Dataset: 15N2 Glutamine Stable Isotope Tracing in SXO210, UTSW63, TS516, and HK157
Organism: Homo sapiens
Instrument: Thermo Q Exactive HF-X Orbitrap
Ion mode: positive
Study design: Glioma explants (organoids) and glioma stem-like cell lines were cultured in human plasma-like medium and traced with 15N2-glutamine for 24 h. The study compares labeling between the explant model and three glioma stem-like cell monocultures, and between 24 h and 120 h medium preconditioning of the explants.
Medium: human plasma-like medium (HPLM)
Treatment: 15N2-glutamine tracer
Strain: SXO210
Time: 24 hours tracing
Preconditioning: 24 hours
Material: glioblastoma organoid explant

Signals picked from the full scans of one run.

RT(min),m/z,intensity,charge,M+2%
1.10,91.054,5.3e7,1,-
1.10,313.143,5.0e7,1,-
1.10,335.124,2.6e6,-,-
1.10,788.294,2.6e6,1,-
1.10,149.059,2.6e6,-,-
1.10,351.098,2.3e6,-,-
1.10,463.330,2.2e6,1,-
1.10,190.049,2.1e6,-,-
1.10,205.085,1.6e6,-,-
1.10,121.028,1.6e6,-,-
1.10,565.564,1.4e6,-,-
1.10,330.169,1.1e6,-,-
1.10,163.075,9.5e5,-,-
1.10,610.182,9.4e5,-,-
1.10,772.299,9.0e5,-,-
1.10,339.288,8.4e5,-,-
1.10,538.536,7.7e5,-,-
1.12,415.210,4.0e7,1,2
1.12,663.451,1.4e7,1,12
1.12,399.249,1.3e7,1,-
1.12,488.356,1.3e7,1,4
1.12,432.237,1.1e7,1,5
1.12,620.434,6.2e6,1,7
1.12,356.278,5.4e6,1,-
1.12,536.163,4.3e6,1,25
1.12,708.487,3.3e6,1,9
1.12,226.179,3.2e6,-,-
1.12,427.304,2.0e6,1,-
1.12,98.984,2.0e6,-,-
1.12,680.478,1.7e6,1,-
1.12,281.137,1.6e6,-,-
1.12,752.513,1.5e6,1,-
1.12,421.283,1.4e6,1,-
1.12,271.153,1.3e6,-,-
1.12,107.085,1.2e6,-,-
1.12,227.127,9.2e5,-,-
1.12,244.190,8.0e5,-,-
1.12,109.101,7.9e5,-,-
1.12,496.419,7.9e5,-,-
1.14,376.259,7.5e7,1,2
1.14,393.285,2.3e7,1,2
1.14,444.330,1.3e7,1,3
1.14,532.382,1.1e7,1,8
1.14,119.085,9.9e6,1,-
1.14,576.409,9.4e6,1,7
1.14,400.304,9.1e6,1,-
1.14,121.064,2.7e6,-,-
1.14,118.065,2.4e6,-,-
1.14,453.165,2.3e6,1,-
1.14,398.240,2.3e6,-,-
1.14,122.081,2.3e6,-,-
1.14,383.278,2.2e6,1,-
1.14,267.171,1.5e6,-,-
1.14,95.085,1.5e6,-,-
1.14,135.080,1.5e6,-,-
1.14,471.330,1.4e6,-,-
1.14,115.075,1.3e6,-,-
1.14,437.192,1.3e6,1,-
1.14,384.771,1.1e6,-,-
1.14,493.312,1.0e6,-,-
1.14,225.277,1.0e6,-,-
1.14,365.221,9.4e5,-,-
1.14,80.049,8.6e5,-,-
1.14,549.414,8.6e5,-,-
1.14,105.070,8.2e5,-,-
1.16,449.285,1.4e6,-,-
1.16,209.153,1.4e6,-,-
1.16,405.259,1.3e6,1,-
1.16,556.440,1.1e6,1,-
1.16,512.414,1.0e6,-,-
1.16,272.257,9.9e5,-,-
1.16,414.213,9.7e5,-,-
1.16,468.388,9.6e5,-,-
1.16,796.540,8.0e5,1,63
1.16,570.455,7.9e5,-,-
1.16,421.232,7.8e5,-,-
1.17,504.351,1.8e6,1,-
1.17,548.377,1.7e6,1,-
1.17,158.153,1.6e6,-,-
1.17,73.065,1.0e6,-,-
1.17,198.185,1.0e6,-,-
1.17,416.299,9.6e5,-,-
1.17,526.429,7.9e5,-,-
1.19,460.325,1.6e6,1,-
1.19,592.404,1.3e6,-,-
1.19,249.205,1.1e6,-,-
1.19,217.161,9.7e5,-,-
1.19,607.389,8.1e5,-,-
1.19,590.388,7.9e5,-,-
1.21,782.567,7.5e6,1,-
1.21,786.599,7.4e6,1,-
1.21,752.557,4.9e6,1,10
1.21,794.604,4.6e6,1,-
1.21,810.598,3.7e6,1,-
1.21,766.572,3.6e6,1,-
1.21,808.583,2.6e6,1,-
1.21,776.555,2.4e6,1,-
1.21,792.588,2.2e6,1,-
1.21,750.541,2.1e6,1,-
1.21,724.525,2.0e6,1,-
